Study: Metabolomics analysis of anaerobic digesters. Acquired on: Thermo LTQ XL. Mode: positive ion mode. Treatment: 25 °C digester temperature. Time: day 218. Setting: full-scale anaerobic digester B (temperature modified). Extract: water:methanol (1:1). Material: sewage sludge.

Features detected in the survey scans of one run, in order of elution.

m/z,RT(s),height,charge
319.115,427,1.9e4,-
83.060,427,1.1e4,-
286.106,427,7.9e3,-
165.109,428,5.1e4,-
288.253,429,9.2e4,-
298.186,429,1.5e4,-
130.159,430,2.0e5,-
546.399,430,2.3e4,-
96.921,430,1.5e4,-
438.379,430,1.3e4,-
288.117,431,1.2e4,-
297.126,431,8.4e3,-
232.190,431,8.0e3,-
112.895,432,1.9e4,-
114.091,432,1.6e4,-
82.052,432,7.6e3,-
79.989,433,3.3e5,-
289.256,433,1.8e4,-
739.571,433,1.6e4,-
459.350,433,1.3e4,-
376.227,433,7.9e3,-
118.086,434,1.8e4,-
131.162,434,1.4e4,-
378.238,434,9.4e3,-
123.091,435,4.1e5,-
286.119,435,2.7e4,-
679.483,435,1.1e4,-
228.232,435,9.9e3,-
120.966,436,1.0e4,-
652.411,436,9.6e3,-
164.116,436,8.2e3,-
279.170,437,7.7e4,1
114.091,437,1.6e4,-
364.091,437,9.9e3,-
60.044,438,4.3e5,-
165.109,438,7.1e4,-
507.328,438,8.1e3,-
717.467,439,3.0e5,1
340.259,439,6.4e4,-
753.435,439,3.5e4,-
81.987,439,1.4e4,-
755.430,439,1.3e4,-
698.484,439,1.1e4,2
105.042,439,1.0e4,-
737.565,440,1.2e5,1
361.229,440,3.9e4,2
350.206,440,1.1e4,-
680.495,440,9.1e3,-
780.454,441,9.8e3,-
207.159,441,9.0e3,-
329.149,441,7.9e3,-
123.091,442,4.0e5,-
79.989,442,3.3e5,-
165.109,442,6.3e4,-
192.141,442,1.8e4,-
754.438,442,1.7e4,-
287.116,443,7.1e4,-
265.154,443,2.6e4,-
358.270,443,2.2e4,-
340.761,443,2.1e4,-
419.276,443,1.6e4,-
399.357,443,1.3e4,-
268.102,443,1.0e4,-
178.125,443,1.0e4,-
260.222,444,1.4e4,-
124.086,444,1.3e4,-
326.067,444,1.0e4,-
286.122,444,7.7e3,-
398.002,447,1.6e4,-
325.073,447,1.2e4,-
204.141,447,1.0e4,-
199.180,447,1.0e4,-
111.091,447,9.0e3,-
164.102,448,1.1e4,-
64.015,449,2.1e5,-
268.097,449,1.6e4,-
81.987,449,1.4e4,-
197.164,449,1.0e4,-
258.279,449,8.1e3,-
79.989,450,4.0e5,-
155.154,453,3.0e4,-
192.141,453,2.6e4,-
378.321,453,1.6e4,-
289.097,454,2.4e4,-
225.134,454,8.1e3,-
64.015,455,2.2e5,-
122.096,455,2.0e4,-
111.066,455,8.5e3,-
60.044,456,4.0e5,-
56.049,456,8.8e3,-
197.165,456,7.7e3,-
111.091,456,7.7e3,-
318.181,458,1.2e4,-
79.989,459,4.1e5,-
112.895,459,1.8e4,-
161.107,459,1.8e4,-
262.201,459,1.3e4,-
144.080,459,1.2e4,-
281.116,459,9.1e3,-
343.296,459,7.8e3,-
60.044,460,4.3e5,-
166.113,460,1.0e4,-
370.180,460,1.1e4,-
247.209,461,2.1e4,-
189.032,461,8.2e3,-
336.192,462,9.0e3,-
263.178,462,8.1e3,-
344.254,463,3.9e4,1
102.074,463,2.3e4,-
246.206,464,1.7e5,-
372.347,464,9.3e3,-
379.249,465,1.1e4,-
60.057,465,9.6e3,-
114.091,466,1.1e4,-
325.069,466,8.2e3,-
95.060,466,7.6e3,-
225.134,467,9.4e3,-
192.141,468,3.4e4,-
232.190,468,9.8e3,-
95.060,468,9.2e3,-
160.107,469,7.7e3,-
288.117,470,1.0e4,-
391.284,470,8.8e3,-
507.328,470,1.2e4,-
459.350,470,8.9e3,-
102.074,471,2.5e4,-
265.154,471,1.9e4,-
146.094,471,1.4e4,-
69.044,471,7.6e3,-
679.515,472,1.1e4,-
423.274,472,8.3e3,-
194.117,472,7.8e3,-
295.165,473,2.2e4,-
401.262,473,1.6e4,-
146.980,473,9.9e3,-
178.122,475,2.3e4,-
180.138,476,4.0e4,-
178.125,476,1.6e4,-
286.107,476,1.5e4,-
60.044,477,3.6e5,-
325.072,477,1.5e4,-
111.091,477,1.2e4,-
81.987,478,2.0e4,-
524.306,478,7.9e3,-
79.989,479,4.2e5,-
263.142,479,3.0e4,-
123.094,479,2.1e4,-
267.133,479,1.2e4,-
123.096,479,9.5e3,-
166.113,479,9.1e3,-
59.061,479,1.4e4,-
286.122,479,1.0e4,-
182.031,479,9.5e3,-
245.186,480,4.0e5,1
300.289,480,3.1e4,-
109.076,480,1.9e4,-
464.335,480,8.0e3,-
453.343,481,4.6e4,-
164.079,481,9.5e3,-
164.099,481,8.1e3,-
202.180,482,2.9e4,-
60.063,482,2.1e4,-
423.275,482,1.9e4,-
146.094,482,1.2e4,-
138.091,482,8.4e3,-
472.316,483,3.5e4,2
109.076,483,1.9e4,-
97.076,483,1.3e4,-
289.112,483,9.0e3,-
453.845,484,2.4e4,2
366.202,484,1.1e4,-
445.301,484,1.0e4,-
500.380,484,7.5e3,-
266.157,485,1.7e4,-
146.093,485,1.6e4,-
105.042,485,1.1e4,-
79.989,486,4.2e5,-
64.015,486,2.4e5,-
112.895,486,2.4e4,-
281.149,486,1.6e4,-
100.112,486,1.2e4,-
334.273,486,1.0e4,-
69.044,486,9.9e3,-
96.921,486,8.9e3,-
140.001,487,1.1e5,-
74.096,487,7.5e4,-
330.238,488,2.4e4,-
316.223,488,2.4e4,-
286.106,488,1.4e4,-
286.120,488,1.4e4,-
441.307,488,8.1e3,-
164.106,489,3.7e4,-
249.126,489,1.3e4,-
503.376,489,9.8e3,-
142.086,489,7.8e3,-
117.113,490,4.6e4,-
445.288,490,1.4e4,-
104.992,490,1.1e4,-
166.113,490,8.4e3,-
107.055,490,8.2e3,-
